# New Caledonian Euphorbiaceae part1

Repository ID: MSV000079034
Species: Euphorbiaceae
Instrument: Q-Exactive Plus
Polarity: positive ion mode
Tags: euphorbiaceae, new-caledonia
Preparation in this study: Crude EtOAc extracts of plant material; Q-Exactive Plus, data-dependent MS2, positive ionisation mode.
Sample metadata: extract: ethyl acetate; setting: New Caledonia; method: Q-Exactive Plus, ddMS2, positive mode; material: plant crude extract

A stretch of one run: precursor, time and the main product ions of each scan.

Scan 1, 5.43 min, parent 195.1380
67.055:57 69.070:18 79.055:31 81.034:41 81.070:100 83.050:18 83.086:13 91.055:20 93.070:61 95.086:50 97.065:19 107.086:32 117.070:14 121.101:16 131.086:15 133.101:27 135.117:53 139.112:14 149.132:21 159.117:21 177.128:14 195.138:16

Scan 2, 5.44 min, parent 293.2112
55.055:55 67.055:79 69.070:50 79.055:65 81.070:93 83.086:49 91.055:46 93.070:80 95.049:40 95.086:70 97.102:40 105.070:53 107.086:100 109.101:44 119.086:61 121.101:58 125.096:32 133.101:62 147.117:40 149.096:33 275.200:33 293.211:37

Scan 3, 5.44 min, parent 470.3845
56.050:4 60.045:100 67.055:8 69.070:9 74.061:9 81.070:13 83.050:4 83.086:5 93.070:6 95.086:15 97.102:5 107.086:6 109.101:10 119.086:5 121.101:8 133.101:4 135.117:4 198.149:26 216.159:53 262.253:4 280.263:19 298.274:10

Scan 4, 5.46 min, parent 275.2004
55.055:20 67.055:28 69.070:25 79.055:20 81.070:41 83.086:18 91.055:58 93.070:33 95.086:30 105.070:77 107.086:29 117.070:17 119.086:74 121.101:16 131.085:30 133.101:98 145.101:34 147.117:76 159.117:29 161.132:19 219.174:31 275.200:100

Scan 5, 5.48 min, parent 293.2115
55.055:43 63.975:73 67.055:56 69.071:41 79.055:47 81.070:93 91.055:42 93.070:61 95.049:56 95.086:83 105.070:44 107.086:81 109.102:53 111.044:44 119.086:48 121.101:52 133.101:54 135.117:51 137.096:55 219.174:100 275.201:43 293.211:46

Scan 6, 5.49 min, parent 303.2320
69.034:21 69.070:13 81.070:21 93.070:14 95.086:22 105.070:13 107.086:21 109.102:24 119.086:18 121.101:27 123.117:29 133.101:28 135.117:12 137.096:30 147.117:15 149.133:14 151.112:42 175.148:13 199.148:14 207.174:100 217.158:16 235.169:29

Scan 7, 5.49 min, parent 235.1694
81.070:12 93.070:25 105.070:47 107.086:13 111.081:11 119.086:36 121.101:14 123.081:10 133.101:14 145.101:15 157.101:18 159.117:100 163.112:28 170.109:10 171.117:62 173.132:33 175.148:34 177.127:49 193.159:42 199.148:15 217.159:24 235.169:15

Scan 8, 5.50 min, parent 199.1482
143.086:3 156.093:11 157.101:14 170.109:22 171.117:100 172.120:7 184.125:6 199.148:24

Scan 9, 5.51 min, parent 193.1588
55.055:2 69.071:4 71.050:3 81.070:10 93.070:10 95.086:11 105.070:7 107.086:8 109.065:5 109.101:4 111.081:18 119.086:34 121.101:4 123.117:3 132.089:2 133.101:10 135.117:10 137.096:10 147.117:3 149.132:20 175.148:31 193.159:100

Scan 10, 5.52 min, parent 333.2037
59.057:2 74.061:5 157.818:2 250.262:3 333.203:100

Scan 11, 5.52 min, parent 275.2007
55.055:27 67.055:25 69.071:29 79.055:25 81.070:54 83.086:23 91.055:54 93.070:43 95.086:41 105.070:90 107.086:31 109.065:22 119.086:91 121.101:24 125.096:21 131.086:34 133.101:100 145.101:39 147.117:74 159.117:27 257.190:21 275.201:98

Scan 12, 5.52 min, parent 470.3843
60.045:100 67.055:9 69.071:7 74.061:7 79.055:4 81.070:11 83.086:5 93.070:4 95.086:14 107.086:5 109.101:9 119.086:5 121.101:5 133.101:4 135.117:5 173.132:7 198.149:22 216.160:49 250.253:4 262.253:4 280.263:20 298.274:10

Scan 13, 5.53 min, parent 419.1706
139.075:14 167.070:81 168.078:44 169.086:11 192.078:19 193.086:11 299.128:21 302.115:11 303.123:14 317.138:12 327.123:20 330.110:18 331.118:17 335.149:100 344.125:19 345.133:31 354.110:16 355.118:15 359.149:78 369.133:31 373.129:26 377.160:83

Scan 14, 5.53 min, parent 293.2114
55.019:88 55.055:63 67.055:48 69.070:42 79.055:41 81.070:77 83.086:35 91.055:33 93.070:55 95.049:68 95.086:51 97.102:36 105.070:29 107.086:58 109.101:33 119.086:32 125.096:100 133.101:33 149.096:58 151.112:41 177.127:31 275.200:43

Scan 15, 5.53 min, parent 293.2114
55.019:100 55.055:86 67.055:71 69.071:49 79.055:55 81.070:97 83.086:47 91.055:41 93.070:74 95.050:92 95.086:61 97.102:45 105.070:36 107.086:68 109.065:34 109.101:46 119.086:43 121.101:45 125.096:93 133.101:39 149.096:64 151.112:45

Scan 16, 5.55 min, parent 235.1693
79.055:15 81.070:20 93.070:33 95.086:15 105.070:53 107.086:26 119.086:44 121.101:22 133.102:14 135.117:13 145.101:15 157.101:19 159.117:100 163.112:26 171.117:66 173.133:35 175.148:38 177.127:51 193.159:41 199.148:17 217.159:27 235.169:29

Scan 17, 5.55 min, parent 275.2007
55.055:39 67.055:62 69.071:34 79.055:70 81.070:72 83.086:29 91.055:59 93.070:87 95.086:52 105.070:88 107.086:81 109.101:35 119.086:94 121.101:62 131.086:28 133.101:100 135.117:37 145.101:33 147.117:77 149.096:70 159.117:29 275.201:66

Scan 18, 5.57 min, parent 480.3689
56.050:8 60.045:5 72.045:3 74.061:6 81.070:5 86.060:11 95.086:5 99.044:4 100.076:6 109.065:4 112.076:3 127.075:32 153.091:4 182.117:17 194.118:3 208.133:6 224.128:16 226.144:100 227.147:7 241.068:3 462.357:5 480.368:64

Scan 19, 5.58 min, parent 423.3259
81.070:57 95.086:91 107.086:57 109.101:47 119.086:42 121.101:59 133.101:37 135.117:47 145.101:37 147.117:30 149.132:42 163.148:39 175.148:29 187.148:32 189.163:34 201.164:50 215.179:33 227.179:35 239.179:31 281.226:59 377.320:100 423.325:60

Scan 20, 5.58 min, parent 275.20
55.055:25 63.902:22 67.055:28 69.070:21 79.055:28 81.070:48 91.055:52 93.070:34 95.086:33 105.070:86 107.086:42 109.101:25 119.086:90 121.101:26 131.085:26 133.101:100 145.101:34 147.117:73 149.096:35 159.117:25 161.132:23 275.201:100

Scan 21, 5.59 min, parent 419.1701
135.044:14 139.075:14 167.070:87 168.078:43 192.078:23 296.104:13 299.127:24 303.122:16 313.108:19 317.138:14 327.123:19 330.109:23 331.117:19 335.149:100 344.124:19 345.133:42 354.110:20 355.116:17 359.149:82 369.133:33 373.129:28 377.159:88

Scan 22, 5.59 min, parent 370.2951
57.071:4 60.045:5 67.055:6 68.050:6 69.070:7 74.061:93 79.055:3 81.070:10 83.086:4 86.060:4 93.070:5 94.066:4 95.086:7 102.055:5 107.086:4 109.101:5 116.071:100 121.101:5 135.117:4 187.006:4 191.000:4 292.264:6

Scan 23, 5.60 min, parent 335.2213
55.055:52 57.034:51 67.055:67 79.055:49 81.070:61 91.054:59 93.070:58 95.086:49 97.101:48 105.070:100 107.086:58 109.101:37 119.085:73 125.096:60 131.086:31 133.101:94 135.080:30 145.101:40 147.117:52 159.080:46 275.200:47 289.180:44

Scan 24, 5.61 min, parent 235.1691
57.071:35 67.055:2 79.055:2 81.070:4 93.070:5 95.086:5 105.070:4 107.086:4 119.086:5 121.101:5 123.044:2 133.101:3 135.117:3 159.117:7 171.116:4 173.132:2 175.148:3 177.128:3 179.106:46 180.110:3 193.158:2 235.169:100

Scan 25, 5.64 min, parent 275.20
55.055:22 67.055:30 69.071:21 79.055:23 81.070:41 83.086:17 91.055:50 93.070:36 95.086:32 105.070:86 107.086:29 119.086:79 121.101:19 131.085:26 133.101:100 145.101:27 147.117:70 149.096:15 159.117:25 161.132:18 173.132:16 275.200:82

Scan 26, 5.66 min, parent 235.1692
57.071:36 81.070:20 93.070:22 95.086:25 105.070:40 107.086:17 109.101:13 119.086:32 121.101:17 133.101:19 157.101:15 159.117:67 163.112:18 171.117:41 173.133:22 175.148:35 177.127:34 179.106:41 193.158:36 199.148:12 217.158:19 235.169:100

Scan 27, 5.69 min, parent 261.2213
67.055:45 79.055:56 81.070:71 93.070:100 95.086:64 105.070:31 107.086:77 109.101:34 119.086:39 121.101:68 131.085:47 133.101:32 135.117:62 145.101:56 147.117:38 149.132:42 159.117:36 161.132:39 163.148:30 173.133:47 243.211:96 261.221:68

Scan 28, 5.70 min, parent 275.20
55.055:24 67.055:31 69.071:24 79.055:28 81.070:42 91.055:51 93.070:35 95.086:36 105.070:83 107.050:16 107.086:32 109.102:21 119.086:78 121.102:19 131.086:27 133.101:100 145.101:33 147.117:69 149.096:16 159.117:34 161.132:23 275.201:93

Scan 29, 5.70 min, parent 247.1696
55.019:100 105.070:68 111.081:16 119.086:39 131.086:19 143.086:22 145.101:51 157.102:18 159.117:33 163.112:69 169.101:35 170.109:19 171.117:73 173.133:33 183.117:23 185.133:19 187.148:34 189.128:58 193.159:32 196.125:35 211.148:23 229.159:32

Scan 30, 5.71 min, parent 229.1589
55.019:13 119.086:8 143.086:22 145.101:17 155.086:7 156.093:8 157.101:9 159.117:17 169.101:29 170.109:7 171.117:67 172.121:6 173.096:12 173.132:14 183.117:12 185.133:17 186.140:13 187.112:8 187.148:28 196.125:20 211.148:38 229.159:100

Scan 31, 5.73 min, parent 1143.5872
105.070:2 145.101:3 159.116:2 163.112:6 167.068:4 171.117:4 173.132:3 189.127:6 193.159:3 201.164:3 211.148:5 215.105:6 229.159:10 247.169:25 269.151:27 277.104:4 329.172:100 330.175:7 403.209:3 523.267:2 583.288:60 584.291:9

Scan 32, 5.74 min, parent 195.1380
67.055:63 69.071:16 79.055:31 81.034:59 81.070:100 83.050:24 83.086:11 91.055:26 93.070:66 95.086:51 97.065:19 107.086:30 117.070:19 121.065:21 121.101:13 131.086:17 133.101:31 135.117:55 149.132:23 159.117:25 177.127:22 195.138:26

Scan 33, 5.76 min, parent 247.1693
55.019:100 81.070:26 93.070:22 105.070:80 107.086:24 119.086:49 131.086:24 143.085:28 145.101:54 159.117:38 163.112:68 169.101:40 171.117:74 173.133:61 183.117:31 185.132:22 187.148:38 189.127:62 193.159:44 196.125:38 211.148:23 229.159:31

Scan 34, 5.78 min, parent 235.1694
81.070:10 95.086:11 105.070:42 107.086:11 111.081:9 119.086:32 121.101:9 133.102:11 145.101:16 156.093:10 157.101:16 159.117:100 163.112:26 170.109:9 171.117:59 173.133:36 175.148:32 177.127:46 193.159:44 199.148:11 217.159:20 235.169:24

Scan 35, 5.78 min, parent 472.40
56.050:5 60.045:100 67.055:5 69.071:6 74.061:8 81.070:10 83.086:6 95.086:11 97.101:5 107.086:7 109.101:8 114.092:8 121.101:5 198.149:22 216.159:54 217.162:6 252.269:5 264.269:6 270.279:7 282.279:31 283.283:5 300.290:18

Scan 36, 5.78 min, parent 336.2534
55.055:9 67.055:14 69.071:11 71.086:9 79.055:13 81.070:24 83.086:10 93.070:22 95.086:20 100.112:24 107.086:13 121.101:15 133.101:9 135.117:12 154.123:12 163.112:14 177.127:20 276.232:25 277.214:9 294.243:100 318.243:16 336.252:14

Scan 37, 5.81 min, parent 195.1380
64.050:13 67.055:58 69.071:15 79.055:31 81.034:36 81.070:100 83.050:26 91.055:25 93.070:75 95.086:55 97.065:17 107.086:30 117.070:19 121.065:17 121.101:12 131.086:23 133.101:31 135.117:54 149.132:22 159.117:28 177.127:16 195.138:22

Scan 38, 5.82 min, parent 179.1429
55.055:24 67.055:79 69.070:17 79.055:57 81.034:17 81.070:100 83.050:35 83.086:22 91.055:45 93.070:45 95.086:89 97.065:41 105.070:25 107.086:12 109.101:17 111.081:10 113.096:13 119.086:43 133.101:28 135.117:11 161.132:26 179.143:76

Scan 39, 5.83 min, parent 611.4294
317.209:88 318.213:9 333.174:2 335.207:100 336.209:14 353.218:19 551.372:2

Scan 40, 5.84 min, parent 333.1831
56.966:77 67.055:100 81.070:65 91.055:79 93.070:98 95.086:94 105.036:72 105.071:78 108.856:66 109.101:83 119.086:95 133.101:86 162.209:64

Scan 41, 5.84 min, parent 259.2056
55.055:19 83.086:20 91.055:17 105.070:44 117.070:28 119.086:21 129.070:21 131.086:24 133.065:16 133.101:27 143.085:24 145.101:26 147.117:36 157.101:20 159.117:18 161.132:36 171.117:17 173.133:19 185.132:18 189.127:100 241.195:17 259.206:55

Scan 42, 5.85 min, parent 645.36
157.016:13 170.994:14 174.990:22 185.010:26 189.005:47 199.026:18 203.021:17 211.026:17 215.021:12 225.041:16 229.036:17 229.072:17 237.078:57 241.074:15 243.088:16 253.073:29 255.089:34 333.174:32 349.145:31 350.149:20 351.146:100 351.184:47

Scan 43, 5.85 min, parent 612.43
81.070:3 95.086:3 317.208:78 318.212:23 335.206:100 336.209:35 337.203:13 353.217:21 354.218:6

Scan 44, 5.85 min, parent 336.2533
55.055:13 67.055:21 69.071:22 79.055:14 81.070:30 83.086:14 93.070:24 95.086:21 105.070:11 107.086:16 109.101:11 121.101:14 140.107:14 147.117:11 166.123:13 194.117:19 259.206:12 276.232:28 277.216:13 294.243:100 318.243:14 336.254:30

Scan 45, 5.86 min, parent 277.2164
55.055:14 67.055:30 69.071:18 71.086:28 79.055:43 81.070:49 83.086:12 91.055:13 93.070:100 95.086:37 99.081:14 105.070:14 107.086:57 109.102:15 119.086:15 121.101:53 133.101:15 135.117:58 147.117:12 149.133:22 179.143:12 277.217:20

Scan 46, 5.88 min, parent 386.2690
69.071:44 81.070:43 84.081:35 93.070:49 95.086:59 105.070:40 107.086:67 109.101:49 119.086:57 121.101:57 123.117:42 131.086:40 133.101:39 135.117:58 145.101:100 159.117:79 183.117:35 185.133:34 197.132:46 201.164:56 267.211:46 284.237:54

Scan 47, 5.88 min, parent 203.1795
67.055:3 69.070:10 81.070:15 91.054:5 93.070:4 95.086:19 105.070:61 106.073:4 107.086:8 109.101:22 117.070:3 119.086:100 120.089:5 121.101:6 123.117:13 133.101:21 145.102:2 147.117:24 161.132:36 162.136:3 175.148:3 203.179:67

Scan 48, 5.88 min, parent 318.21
55.055:19 60.045:32 69.070:18 81.070:29 95.086:24 105.070:28 123.081:19 245.239:19 318.210:100

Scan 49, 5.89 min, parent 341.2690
55.055:44 57.071:33 67.055:30 69.071:100 71.086:22 81.070:52 83.086:87 93.070:15 95.086:59 97.065:11 97.102:66 105.070:12 107.086:22 109.101:38 111.117:15 119.086:18 121.101:17 123.117:21 133.101:25 135.117:11 147.117:17 161.132:16

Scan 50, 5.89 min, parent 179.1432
55.055:23 67.055:77 69.070:21 79.055:57 81.070:100 83.050:39 83.086:23 91.055:47 93.070:54 95.049:15 95.086:90 97.065:38 105.070:32 107.086:14 109.101:23 113.096:13 119.086:50 121.101:13 133.101:35 155.975:31 161.132:33 179.143:77

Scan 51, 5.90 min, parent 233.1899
57.071:4 133.101:1 161.096:1 177.127:1 217.159:16 218.162:2 233.190:100

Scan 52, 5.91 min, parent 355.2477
57.071:10 64.093:30 67.055:34 69.070:22 79.055:15 81.070:55 83.086:16 93.070:29 95.086:34 97.101:12 107.086:20 109.101:21 119.085:14 121.101:17 133.101:16 135.117:15 147.117:12 149.133:15 159.117:9 177.127:100 178.131:10 308.899:20

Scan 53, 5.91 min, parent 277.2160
55.055:16 64.079:14 67.055:28 69.070:18 79.055:48 81.070:43 83.086:12 91.055:15 93.070:100 95.086:33 105.070:18 107.086:55 109.102:13 119.086:16 121.101:39 133.101:16 135.117:38 147.117:14 149.132:23 151.112:12 161.133:13 277.216:22

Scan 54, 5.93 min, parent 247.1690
55.019:100 81.070:20 105.070:63 107.086:26 119.086:36 131.085:20 143.085:21 145.101:51 159.117:39 163.111:67 169.101:35 170.109:19 171.117:71 173.132:38 183.117:19 187.148:33 189.127:58 193.159:30 196.124:28 201.164:19 211.148:23 229.159:31

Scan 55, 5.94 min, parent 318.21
60.045:12 107.085:9 131.838:5 133.101:5 151.156:5 221.795:6 274.974:5 318.211:100

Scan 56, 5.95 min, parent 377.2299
57.071:28 64.069:71 67.055:67 79.055:56 81.070:100 91.055:38 93.070:97 95.086:94 105.071:36 107.086:77 109.102:44 117.055:42 119.086:28 121.101:62 131.086:29 133.101:31 135.117:53 149.133:31 159.117:27 261.222:32 317.208:34 377.230:47

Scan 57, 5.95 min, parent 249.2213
55.055:44 67.055:73 69.071:86 79.055:38 81.034:100 81.070:86 83.050:35 83.086:24 93.070:42 95.050:82 95.086:47 97.102:24 105.070:25 107.086:34 109.065:24 109.102:37 121.101:27 123.117:19 133.101:35 151.112:81 165.128:27 249.221:51

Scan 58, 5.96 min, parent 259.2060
67.055:20 81.070:26 91.055:23 93.070:29 95.086:31 105.070:48 119.086:30 129.070:18 131.085:26 133.101:32 143.085:27 145.101:19 147.117:40 157.101:32 161.132:40 171.117:33 173.132:24 185.132:26 189.127:25 199.148:24 241.195:41 259.205:100

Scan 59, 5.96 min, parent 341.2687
55.055:51 57.071:30 67.055:27 69.070:100 71.086:21 81.070:55 83.086:84 91.054:12 93.070:18 95.086:57 97.101:58 105.070:14 107.086:21 109.101:38 111.117:14 119.086:21 121.101:16 123.117:20 133.101:27 135.117:12 147.117:19 161.133:12

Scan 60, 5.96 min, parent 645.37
157.016:24 170.995:18 173.010:20 174.990:45 181.052:41 185.011:30 189.005:70 195.031:16 199.026:57 201.042:26 203.021:24 213.042:16 273.063:22 281.068:22 282.076:27 295.084:48 296.091:22 297.100:32 309.099:63 350.150:17 351.146:100 369.157:57

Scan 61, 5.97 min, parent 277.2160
55.055:33 67.055:82 69.071:67 79.055:69 81.034:86 81.070:84 83.050:23 83.086:22 91.055:32 93.070:100 95.050:65 95.086:48 105.070:37 107.086:63 109.101:33 119.086:26 121.101:31 133.102:39 147.117:30 151.112:46 165.127:29 277.216:50

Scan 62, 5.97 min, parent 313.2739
55.055:9 57.034:28 57.071:100 67.055:17 69.071:20 71.086:69 81.071:22 83.086:19 85.102:40 89.060:6 91.055:6 93.070:5 95.086:39 97.102:12 103.076:6 107.086:3 109.102:20 123.117:7 135.117:2 218.869:7 308.900:3 313.274:10

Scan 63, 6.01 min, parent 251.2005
55.055:7 67.055:94 69.070:13 79.055:15 81.070:100 85.065:7 93.070:22 95.086:63 107.086:24 109.101:30 119.086:7 121.101:34 123.117:21 131.085:8 135.117:30 137.132:10 145.101:11 149.096:11 149.132:11 159.117:8 163.112:14 191.179:9
